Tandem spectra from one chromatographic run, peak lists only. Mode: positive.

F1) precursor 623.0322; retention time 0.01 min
- Medium, 5 to 25%: 291.9445, 311.9495, 393.9716, 455.9947, 541.0074
- Large, over 25%: 475.9948, 477.9904, 540.0082, 558.0165, 623.0338

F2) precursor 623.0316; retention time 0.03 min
- Medium, 5 to 25%: 393.9725, 413.9733, 455.9859, 475.9961, 478.9843, 541.0085
- Large, over 25%: 477.9903, 540.0046, 558.0145, 623.0294

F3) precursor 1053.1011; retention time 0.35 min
- Small, up to 5%: 922.2778
- Medium, 5 to 25%: 132.1015, 133.0969, 220.0351, 922.0991
- Large, over 25%: 922.0091, 923.0095

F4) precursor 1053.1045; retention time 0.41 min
- Small, up to 5%: 220.0327, 920.0832
- Medium, 5 to 25%: 132.0979, 204.0614, 924.0142
- Large, over 25%: 922.0095, 923.0092

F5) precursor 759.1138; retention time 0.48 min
- Medium, 5 to 25%: 112.8933, 122.0667, 138.0903, 226.0567, 367.1373, 623.0306, 624.0357, 644.0090
- Large, over 25%: 121.0631, 622.0288

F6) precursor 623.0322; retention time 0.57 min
- Medium, 5 to 25%: 331.9547, 351.9589, 393.9699, 413.9769, 455.9860, 541.0063
- Large, over 25%: 477.9875, 540.0055, 558.0151, 623.0299

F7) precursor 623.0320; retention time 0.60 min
- Medium, 5 to 25%: 331.9557, 393.9704, 415.9735, 455.9851, 477.9881, 541.0082
- Large, over 25%: 475.9940, 540.0055, 558.0187, 623.0297

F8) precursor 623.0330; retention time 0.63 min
- Medium, 5 to 25%: 393.9716, 415.9734, 455.9874, 457.9775, 475.9952, 541.0067
- Large, over 25%: 477.9889, 540.0068, 558.0160, 623.0302

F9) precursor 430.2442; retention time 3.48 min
- Medium, 5 to 25%: 84.0433, 102.0950, 115.0346, 123.1158, 124.1171, 159.0642, 188.0675, 205.1012, 224.1362
- Large, over 25%: 216.1226

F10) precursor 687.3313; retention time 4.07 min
- Medium, 5 to 25%: 167.0831, 217.0814, 291.9498, 422.2466, 440.2521, 453.2471, 498.2751, 566.9285, 601.2601
- Large, over 25%: 229.1531

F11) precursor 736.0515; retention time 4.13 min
- Medium, 5 to 25%: 115.0347, 213.1257, 275.9964, 377.0266, 552.0196, 558.9440, 643.7183, 645.0135, 646.0002
- Large, over 25%: 644.0110

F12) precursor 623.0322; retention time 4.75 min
- Medium, 5 to 25%: 351.9619, 393.9741, 415.9751, 475.9897, 478.9955, 541.0117
- Large, over 25%: 477.9894, 540.0075, 558.0157, 623.0313

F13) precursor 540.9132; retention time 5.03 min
- Medium, 5 to 25%: 200.9536, 356.9481
- Large, over 25%: 152.9981, 210.0678, 352.9483, 354.9453, 379.0318, 380.0346, 381.0302, 540.9193

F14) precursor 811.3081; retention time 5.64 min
- Medium, 5 to 25%: 232.8435, 250.9515, 352.9221, 409.1632, 425.2045, 426.1401, 427.1262, 459.1226, 556.0613
- Large, over 25%: 425.1358

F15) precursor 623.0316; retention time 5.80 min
- Medium, 5 to 25%: 351.9596, 393.9695, 413.9773, 415.9691, 475.9925, 541.0085
- Large, over 25%: 477.9880, 540.0059, 558.0167, 623.0291

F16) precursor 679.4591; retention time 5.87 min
- Medium, 5 to 25%: 102.0909, 113.0179, 121.0949, 175.1325, 179.9859, 437.2036, 454.2076, 498.2300, 605.0576
- Large, over 25%: 679.4587

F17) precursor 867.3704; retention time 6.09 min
- Small, up to 5%: 306.0931, 365.8090, 381.8776, 415.2250, 456.7359, 749.0805
- Medium, 5 to 25%: 437.1949, 455.1648
- Large, over 25%: 453.1661, 454.1705

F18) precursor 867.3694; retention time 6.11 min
- Small, up to 5%: 327.1502, 435.3517, 438.1910, 454.2169, 454.8177
- Medium, 5 to 25%: 437.1941, 455.1690, 456.1736
- Large, over 25%: 453.1664, 454.1705

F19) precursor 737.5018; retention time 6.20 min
- Medium, 5 to 25%: 149.0271, 166.0572, 325.1542, 386.7292, 437.2429, 532.7146, 644.0120
- Large, over 25%: 437.1924, 438.1935, 737.4976

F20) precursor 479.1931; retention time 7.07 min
- Medium, 5 to 25%: 146.9791, 203.0443, 204.8735, 226.2213, 321.1739, 321.8297, 337.1034, 422.2372
- Large, over 25%: 321.1445, 421.2320

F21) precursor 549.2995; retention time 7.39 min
- Medium, 5 to 25%: 67.0883, 149.0180, 215.0999, 233.1163, 247.2062, 380.1689, 488.2889, 547.3816
- Large, over 25%: 379.1697, 487.2855

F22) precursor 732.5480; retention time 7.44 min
- Medium, 5 to 25%: 86.0930, 133.0837, 146.9813, 177.1127, 179.1310, 203.1273, 324.3056, 497.1793, 533.3163
- Large, over 25%: 184.0727

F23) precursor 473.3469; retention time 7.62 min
- Medium, 5 to 25%: 127.1089, 150.9920, 159.0249, 213.0627, 230.0553, 324.2519, 358.2412, 409.2160, 467.3972
- Large, over 25%: 473.3427

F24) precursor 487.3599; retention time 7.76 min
- Medium, 5 to 25%: 124.1127, 173.0771, 226.1884, 283.2691, 291.0299, 322.1614, 330.1814, 371.1975, 395.3144
- Large, over 25%: 487.3597

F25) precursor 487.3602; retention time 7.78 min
- Medium, 5 to 25%: 173.1293, 230.8549, 237.1095, 289.1642, 311.2621, 316.9940, 449.2098, 451.1921, 485.3687
- Large, over 25%: 487.3576

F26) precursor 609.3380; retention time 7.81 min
- Medium, 5 to 25%: 184.0705, 203.1243, 218.9611, 243.2801, 297.2371, 351.2062, 359.0692, 371.3044, 467.3769
- Large, over 25%: 609.3395

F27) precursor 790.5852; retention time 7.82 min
- Medium, 5 to 25%: 89.0571, 117.0891, 120.9659, 185.0736, 221.1491, 352.2091, 605.5560, 606.5507, 786.5052
- Large, over 25%: 184.0735

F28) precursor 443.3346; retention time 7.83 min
- Medium, 5 to 25%: 102.0890, 144.0821, 169.0370, 261.2903, 283.2632, 314.0637, 329.2104, 340.3186, 341.2937
- Large, over 25%: 443.3337

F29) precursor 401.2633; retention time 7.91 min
- Medium, 5 to 25%: 93.0644, 111.0779, 117.1163, 135.0488, 147.1172, 149.0903, 175.1545, 257.0468, 399.3995
- Large, over 25%: 399.3083

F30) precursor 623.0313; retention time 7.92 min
- Medium, 5 to 25%: 331.9520, 415.9738, 455.9854, 541.0090
- Large, over 25%: 393.9690, 475.9913, 477.9912, 540.0082, 558.0171, 623.0327

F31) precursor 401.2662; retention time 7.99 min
- Medium, 5 to 25%: 86.0968, 95.0890, 125.0001, 125.0379, 173.1321, 209.9550, 297.2037, 345.3195, 399.3640
- Large, over 25%: 399.3042

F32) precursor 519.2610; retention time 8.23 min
- Medium, 5 to 25%: 148.8234, 240.1373, 251.0461, 251.1325, 265.2251, 307.1177, 311.2903, 363.1700, 364.1824
- Large, over 25%: 519.2608

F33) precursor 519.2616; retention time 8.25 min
- Medium, 5 to 25%: 211.2040, 251.0457, 307.1090, 319.1322, 363.1750, 364.1740, 374.4638, 419.2372, 431.2227
- Large, over 25%: 519.2611

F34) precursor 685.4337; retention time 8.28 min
- Medium, 5 to 25%: 139.1148, 176.0659, 231.1148, 280.2559, 519.2689, 547.4717, 609.3917
- Large, over 25%: 353.2662, 354.2672, 685.4349

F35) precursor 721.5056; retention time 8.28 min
- Medium, 5 to 25%: 124.0816, 127.1069, 179.1150, 225.1401, 273.1337, 519.2634, 577.5214
- Large, over 25%: 184.0712, 185.0742, 721.5086

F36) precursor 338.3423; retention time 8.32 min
- Medium, 5 to 25%: 107.0713, 110.0932, 133.1017, 150.0860, 152.1061, 164.1100, 195.0847, 225.1350
- Large, over 25%: 224.1270, 336.2516

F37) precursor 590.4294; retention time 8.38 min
- Medium, 5 to 25%: 175.1257, 222.8821, 400.2464, 506.3566
- Large, over 25%: 117.0872, 123.0784, 285.2365, 296.1971, 309.2212, 590.4307

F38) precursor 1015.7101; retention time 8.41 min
- Medium, 5 to 25%: 175.1282, 516.9769, 671.0443, 685.1236, 685.5868, 686.8352, 688.3742
- Large, over 25%: 685.4286, 686.4385, 687.4521

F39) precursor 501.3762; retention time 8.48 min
- Medium, 5 to 25%: 98.0602, 135.0049, 145.1218, 151.0872, 165.0904, 221.0517, 307.1934, 358.2750, 433.1607
- Large, over 25%: 501.3774

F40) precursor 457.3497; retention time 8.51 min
- Medium, 5 to 25%: 135.9629, 144.0820, 171.1134, 250.0926, 271.1268, 279.2585, 384.3564, 439.3429, 440.3268
- Large, over 25%: 457.3493

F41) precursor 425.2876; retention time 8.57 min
- Small, up to 5%: 88.0406, 112.0563, 159.0206, 223.1431, 228.1056, 255.1666, 274.2615
- Medium, 5 to 25%: 184.0724, 326.3014
- Large, over 25%: 425.2874

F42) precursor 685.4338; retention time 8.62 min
- Medium, 5 to 25%: 98.1036, 117.0863, 123.1204, 143.0865, 163.0739, 177.1148, 191.1276, 333.1682, 607.4225
- Large, over 25%: 685.4377

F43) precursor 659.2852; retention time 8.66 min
- Medium, 5 to 25%: 301.0641, 317.1674, 320.0805, 379.2777, 495.2806, 551.3328, 582.2454, 639.3103
- Large, over 25%: 607.3917, 659.2847

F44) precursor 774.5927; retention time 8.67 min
- Medium, 5 to 25%: 85.0988, 95.0461, 264.3048, 265.1599, 631.5638, 633.5747, 634.6002, 675.6359
- Large, over 25%: 184.0714, 774.5828

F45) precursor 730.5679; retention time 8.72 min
- Medium, 5 to 25%: 95.0115, 145.1004, 183.1791, 379.2849, 591.5420, 593.5350, 686.4409, 687.4536, 688.4452
- Large, over 25%: 184.0737

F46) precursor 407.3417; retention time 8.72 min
- Medium, 5 to 25%: 82.0632, 120.0081, 124.9964, 182.0804, 264.2672, 265.2673, 293.1975, 347.3764
- Large, over 25%: 184.0720, 407.3406

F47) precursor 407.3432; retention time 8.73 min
- Medium, 5 to 25%: 124.0684, 133.0902, 145.0118, 182.0845, 183.0850, 184.0756, 185.0754, 264.2684, 405.3424
- Large, over 25%: 407.3421

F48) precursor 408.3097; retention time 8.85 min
- Medium, 5 to 25%: 48.9507, 139.0656, 160.1249, 164.1086, 225.1342, 377.2887
- Large, over 25%: 124.9969, 182.0865, 184.0729, 250.1787

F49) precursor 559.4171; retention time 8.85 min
- Medium, 5 to 25%: 218.7996, 224.0618, 296.2004, 397.3862, 398.3674, 399.3758, 454.2758, 499.3154, 517.3311
- Large, over 25%: 559.4164

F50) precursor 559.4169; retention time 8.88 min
- Medium, 5 to 25%: 89.0601, 236.1248, 270.9729, 280.1959, 284.1863, 295.1474, 437.3450, 517.3229, 518.3182
- Large, over 25%: 559.4169

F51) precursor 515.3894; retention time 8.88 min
- Medium, 5 to 25%: 97.0646, 167.0643, 177.1172, 201.2419, 213.0684, 256.2621, 321.1985, 465.2550, 513.2546
- Large, over 25%: 515.3903

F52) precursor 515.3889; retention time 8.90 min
- Medium, 5 to 25%: 79.0514, 86.0579, 149.0599, 186.9511, 205.1258, 228.2256, 285.9616, 388.2787, 513.2498
- Large, over 25%: 515.3918

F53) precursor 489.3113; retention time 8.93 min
- Medium, 5 to 25%: 192.0546, 202.0520, 302.0757, 323.0862, 361.2722, 379.1455, 447.4124, 477.1902
- Large, over 25%: 267.0227, 489.3105

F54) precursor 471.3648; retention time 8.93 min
- Medium, 5 to 25%: 91.0502, 167.1400, 185.8981, 200.0457, 201.0529, 229.1575, 287.1192, 392.3277, 469.3485
- Large, over 25%: 471.3648

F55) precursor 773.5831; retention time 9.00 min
- Medium, 5 to 25%: 141.1691, 175.1466, 219.1730, 264.2580, 307.2352, 485.2840, 533.3163, 631.5670
- Large, over 25%: 184.0739, 773.5908

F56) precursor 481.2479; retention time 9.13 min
- Medium, 5 to 25%: 82.0703, 159.0800, 274.2715, 275.0785, 276.0822, 291.1213, 349.2570, 350.1343, 425.1877
- Large, over 25%: 481.2498

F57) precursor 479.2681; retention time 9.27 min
- Medium, 5 to 25%: 110.0933, 111.0507, 124.9978, 126.0557, 143.0815, 175.1097, 332.0331, 347.1463, 403.2142
- Large, over 25%: 479.2672

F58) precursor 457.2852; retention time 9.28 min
- Medium, 5 to 25%: 77.0354, 101.0051, 177.1595, 227.1968, 235.0447, 290.1012, 402.2236, 403.2341
- Large, over 25%: 345.1630, 401.2232

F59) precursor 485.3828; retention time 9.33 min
- Medium, 5 to 25%: 103.0554, 113.0942, 159.0477, 165.9704, 204.8935, 233.1078, 275.1450, 283.2593, 483.3611
- Large, over 25%: 485.3791

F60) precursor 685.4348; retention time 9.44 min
- Medium, 5 to 25%: 117.0927, 121.0989, 165.0880, 205.1012, 242.2800, 283.2623, 348.2736, 547.4723, 682.6108
- Large, over 25%: 685.4365

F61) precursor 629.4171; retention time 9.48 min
- Large, over 25%: 165.1161, 203.1217, 264.2631, 308.1474, 355.0700, 360.0231, 371.1002, 418.2691, 568.4160, 569.4144

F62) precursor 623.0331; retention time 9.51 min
- Medium, 5 to 25%: 265.2728, 393.9698, 415.9703, 455.9958, 541.0030
- Large, over 25%: 264.2696, 477.9879, 540.0069, 558.0121, 623.0344

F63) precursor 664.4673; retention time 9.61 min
- Large, over 25%: 87.0418, 145.0829, 175.1308, 200.1232, 264.2654, 608.3881, 649.6311, 661.4551, 661.5327, 662.4402

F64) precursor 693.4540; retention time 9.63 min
- Medium, 5 to 25%: 184.0759, 227.1255, 437.2122, 438.2144, 505.3479, 577.5197, 690.4954, 691.4478
- Large, over 25%: 691.5107, 693.4544

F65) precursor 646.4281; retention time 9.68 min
- Medium, 5 to 25%: 216.1394, 234.1470, 262.1438, 474.2767, 586.4087, 590.3997
- Large, over 25%: 264.2676, 280.1545, 644.4132, 646.4273

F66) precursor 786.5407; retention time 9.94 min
- Medium, 5 to 25%: 117.0893, 118.0950, 175.1330, 186.1244, 244.1629, 331.2296, 619.5322, 784.0379, 786.5317
- Large, over 25%: 184.0732

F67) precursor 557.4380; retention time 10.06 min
- Medium, 5 to 25%: 81.0685, 87.0437, 120.0777, 177.1147, 213.2339, 263.2443, 280.2592, 554.5550, 555.4407
- Large, over 25%: 557.4423

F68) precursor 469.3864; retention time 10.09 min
- Small, up to 5%: 196.1061, 249.0718, 254.2656, 273.8238, 297.3336, 309.1823, 312.2869, 313.2815, 449.9051
- Large, over 25%: 469.3875

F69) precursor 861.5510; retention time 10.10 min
- Medium, 5 to 25%: 472.2393, 563.2279, 637.2985
- Large, over 25%: 415.1746, 416.1758, 471.2372, 527.3006, 528.3029, 581.2346, 675.3499

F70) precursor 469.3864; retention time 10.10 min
- Small, up to 5%: 145.1003, 181.1907, 183.0928, 204.1001, 252.2632, 307.3220, 377.2074, 462.1303, 467.3278
- Large, over 25%: 469.3851

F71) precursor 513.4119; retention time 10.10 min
- Medium, 5 to 25%: 83.0837, 90.0647, 97.0999, 109.1006, 157.0831, 191.0725, 283.2625, 284.2634, 404.6805
- Large, over 25%: 513.4119

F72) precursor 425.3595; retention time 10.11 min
- Medium, 5 to 25%: 137.1103, 156.1353, 167.1503, 184.0705, 202.1114, 203.1725, 210.1450, 234.0919, 317.2456
- Large, over 25%: 425.3594

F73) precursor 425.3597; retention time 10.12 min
- Medium, 5 to 25%: 113.0962, 135.1112, 156.0756, 173.0770, 226.9062, 367.3772, 383.3164, 388.4317, 423.2024
- Large, over 25%: 425.3606

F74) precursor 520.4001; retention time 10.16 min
- Medium, 5 to 25%: 148.0750, 163.1194, 232.1295, 408.2695
- Large, over 25%: 149.0963, 250.1445, 251.1468, 278.1418, 296.1527, 520.3970

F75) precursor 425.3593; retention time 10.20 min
- Medium, 5 to 25%: 107.0808, 121.0664, 125.1444, 156.0979, 156.1203, 160.1749, 226.2179, 407.2937
- Large, over 25%: 423.3250, 425.3580

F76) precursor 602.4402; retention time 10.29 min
- Medium, 5 to 25%: 86.1004, 225.0735, 264.2665, 268.9969, 378.1915, 491.3176, 600.4244, 600.5048
- Large, over 25%: 490.3141, 602.4366

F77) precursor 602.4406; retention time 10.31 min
- Medium, 5 to 25%: 225.0730, 267.0899, 321.1311, 379.1943, 488.2937, 491.3090, 545.3765, 600.4232
- Large, over 25%: 490.3104, 602.4400

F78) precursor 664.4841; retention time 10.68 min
- Medium, 5 to 25%: 109.1007, 115.0730, 400.2542, 495.2634, 662.5192
- Large, over 25%: 252.2721, 264.2689, 523.4699, 524.4651, 552.3516

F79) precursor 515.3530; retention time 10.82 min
- Medium, 5 to 25%: 124.0905, 279.0626, 307.2353, 325.8001, 336.7990, 363.8009, 408.7819, 470.3372, 513.4908
- Large, over 25%: 515.3548

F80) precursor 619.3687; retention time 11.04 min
- Large, over 25%: 212.9151, 264.2689, 391.9744, 395.9752, 413.9755, 455.9856, 475.9947, 540.0093, 558.0189, 619.3646

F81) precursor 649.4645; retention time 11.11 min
- Medium, 5 to 25%: 82.0631, 282.2775, 589.4691
- Large, over 25%: 213.0720, 252.2690, 264.2664, 264.3141, 265.2691, 647.4511, 649.4661

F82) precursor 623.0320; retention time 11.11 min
- Medium, 5 to 25%: 264.2674, 283.2756
- Large, over 25%: 455.9796, 475.9921, 477.9852, 540.0068, 558.0189, 620.4244, 621.3774, 623.0270

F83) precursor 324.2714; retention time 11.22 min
- Medium, 5 to 25%: 99.0123, 112.0201, 126.0348, 192.1708, 194.0216, 204.7885, 208.8852, 252.1754, 307.2951
- Large, over 25%: 324.2720

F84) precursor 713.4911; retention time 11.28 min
- Medium, 5 to 25%: 97.1018, 120.9635, 164.0070, 571.4786, 572.5503, 642.5307, 669.4325
- Large, over 25%: 549.4843, 575.5068, 576.5078

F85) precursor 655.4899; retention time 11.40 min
- Medium, 5 to 25%: 132.0351, 135.0051, 265.1249
- Large, over 25%: 133.0833, 190.1176, 264.1216, 282.1322, 546.3766, 613.4436, 655.4933

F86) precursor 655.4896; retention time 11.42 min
- Medium, 5 to 25%: 149.1340, 236.1189, 609.4079
- Large, over 25%: 177.1121, 264.1199, 317.2090, 508.9273, 546.3790, 549.5278, 655.4938

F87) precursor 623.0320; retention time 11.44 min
- Medium, 5 to 25%: 331.9527, 393.9701, 457.9865, 477.9957, 558.0214
- Large, over 25%: 264.2657, 495.2639, 539.9994, 620.3768, 623.0307

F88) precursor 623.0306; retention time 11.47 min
- Medium, 5 to 25%: 552.3274
- Large, over 25%: 252.2667, 264.2665, 331.9488, 415.9654, 455.9787, 495.2630, 540.0059, 558.0226, 623.0285

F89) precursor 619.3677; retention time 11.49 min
- Medium, 5 to 25%: 395.9710, 415.9674, 475.9955, 503.3198, 558.0173, 560.0441
- Large, over 25%: 353.8717, 477.9880, 540.0059, 619.3649

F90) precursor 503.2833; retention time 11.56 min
- Medium, 5 to 25%: 95.0482, 185.0834, 216.9241, 257.2445, 290.9451, 399.2447, 458.2756, 470.3501, 500.4692
- Large, over 25%: 503.2846

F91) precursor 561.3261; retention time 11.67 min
- Medium, 5 to 25%: 107.9699, 114.0878, 277.2557, 282.2749, 299.2049, 515.3213, 559.3827, 559.5198
- Large, over 25%: 559.3923, 561.3257

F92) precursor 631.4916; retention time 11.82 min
- Medium, 5 to 25%: 203.1244, 223.1283, 320.2332, 356.0585, 428.4163, 530.4601, 585.3994, 629.5471
- Large, over 25%: 319.2231, 631.4905

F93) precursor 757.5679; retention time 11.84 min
- Medium, 5 to 25%: 117.0883, 135.1111, 149.0538, 184.0737, 203.1243, 253.1068, 441.2279, 534.3309, 699.4726
- Large, over 25%: 757.5682

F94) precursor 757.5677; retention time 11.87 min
- Medium, 5 to 25%: 181.0783, 184.0750, 328.1471, 515.3733, 520.5261, 535.3331, 558.5154, 645.4454, 646.4404
- Large, over 25%: 757.5635

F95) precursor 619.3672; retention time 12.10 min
- Large, over 25%: 184.8777, 354.9413, 455.9871, 475.9983, 477.9861, 540.0039, 558.0111, 573.3650, 602.0247, 619.3672

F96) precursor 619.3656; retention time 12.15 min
- Large, over 25%: 206.9647, 217.1212, 282.3202, 290.9218, 311.9436, 393.9631, 457.9933, 540.0056, 558.0137, 619.3684

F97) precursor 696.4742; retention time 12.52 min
- Medium, 5 to 25%: 120.9641, 209.0636, 240.8316, 334.9747, 415.2105, 562.5098, 630.5085, 662.2339
- Large, over 25%: 560.5031, 561.5095

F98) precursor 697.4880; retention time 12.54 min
- Medium, 5 to 25%: 98.0860, 221.1113, 229.1371, 273.0324, 311.2849, 482.3729, 562.5102, 695.6179
- Large, over 25%: 560.4988, 561.5033

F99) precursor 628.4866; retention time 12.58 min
- Small, up to 5%: 212.0542, 323.0647, 377.2154, 626.3160
- Medium, 5 to 25%: 250.9580, 337.2735, 560.6008, 562.5026
- Large, over 25%: 560.4988, 561.5038

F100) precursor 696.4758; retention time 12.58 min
- Medium, 5 to 25%: 133.0833, 151.0702, 255.1605, 264.8433, 559.9450, 562.5092, 649.3925, 694.6337
- Large, over 25%: 560.4977, 561.5015

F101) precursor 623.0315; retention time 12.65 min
- Medium, 5 to 25%: 273.0120, 289.9962, 477.9966, 560.4952, 561.5353, 620.3641
- Large, over 25%: 540.0048, 558.0080, 621.3669, 623.0307

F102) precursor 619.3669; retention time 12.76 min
- Medium, 5 to 25%: 146.9382, 181.9518, 195.1001, 283.2695, 373.9760, 478.0016, 573.3604
- Large, over 25%: 540.0114, 616.5695, 619.3670

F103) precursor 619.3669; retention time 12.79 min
- Medium, 5 to 25%: 472.1375
- Large, over 25%: 290.9524, 343.3503, 477.9802, 537.4044, 540.0089, 558.0222, 573.3633, 616.5911, 619.3652

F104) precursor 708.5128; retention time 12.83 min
- Medium, 5 to 25%: 640.5027
- Large, over 25%: 495.2664, 496.2726, 551.3286, 552.3409, 607.3892, 608.3878, 663.4485, 664.4539, 665.4580

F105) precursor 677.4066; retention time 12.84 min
- Medium, 5 to 25%: 439.2046, 496.2717, 552.3363, 664.4565, 677.4094
- Large, over 25%: 495.2650, 551.3310, 607.3906, 608.3959, 663.4550

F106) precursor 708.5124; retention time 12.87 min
- Medium, 5 to 25%: 496.2669, 609.3985, 708.5056
- Large, over 25%: 495.2661, 551.3311, 552.3328, 607.3901, 608.3938, 663.4523, 664.4526

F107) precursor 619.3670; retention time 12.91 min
- Medium, 5 to 25%: 291.9569, 353.9626, 455.9814, 540.9948, 560.5130
- Large, over 25%: 311.1927, 501.8942, 540.0138, 558.0220, 619.3689

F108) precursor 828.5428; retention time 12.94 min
- Medium, 5 to 25%: 124.0831, 125.0866, 148.0918, 164.1175, 165.0034, 168.0859, 175.1280, 685.4427
- Large, over 25%: 165.1119, 166.0966

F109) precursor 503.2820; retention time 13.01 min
- Medium, 5 to 25%: 195.1333, 213.0107, 399.2385, 419.0056, 437.2126, 443.3272, 459.3064, 501.3105
- Large, over 25%: 457.2795, 503.2803

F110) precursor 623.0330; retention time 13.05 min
- Large, over 25%: 185.0240, 413.9729, 476.0088, 477.9903, 541.0106, 558.0170, 574.3742, 620.3700, 621.3365, 623.0306

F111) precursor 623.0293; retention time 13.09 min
- Large, over 25%: 272.9691, 289.9486, 372.9760, 395.9700, 455.9861, 477.9813, 540.0040, 619.3632, 620.3756, 623.0281

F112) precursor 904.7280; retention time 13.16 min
- Medium, 5 to 25%: 87.0437, 124.0832, 247.1645, 534.0555, 607.3898, 664.4548, 760.4776
- Large, over 25%: 242.2848, 243.2863, 663.4516

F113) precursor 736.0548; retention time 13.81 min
- Medium, 5 to 25%: 346.8650, 375.9074, 377.8910, 469.3114, 516.0550, 570.7111, 644.0838, 709.3777
- Large, over 25%: 644.0150, 645.0197

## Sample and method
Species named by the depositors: Homo sapiens
Instrument: maXis
Preparation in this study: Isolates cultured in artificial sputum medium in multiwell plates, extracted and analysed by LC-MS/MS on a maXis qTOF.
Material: culture
Medium: artificial sputum medium
Dataset: CF Strains ASM Media
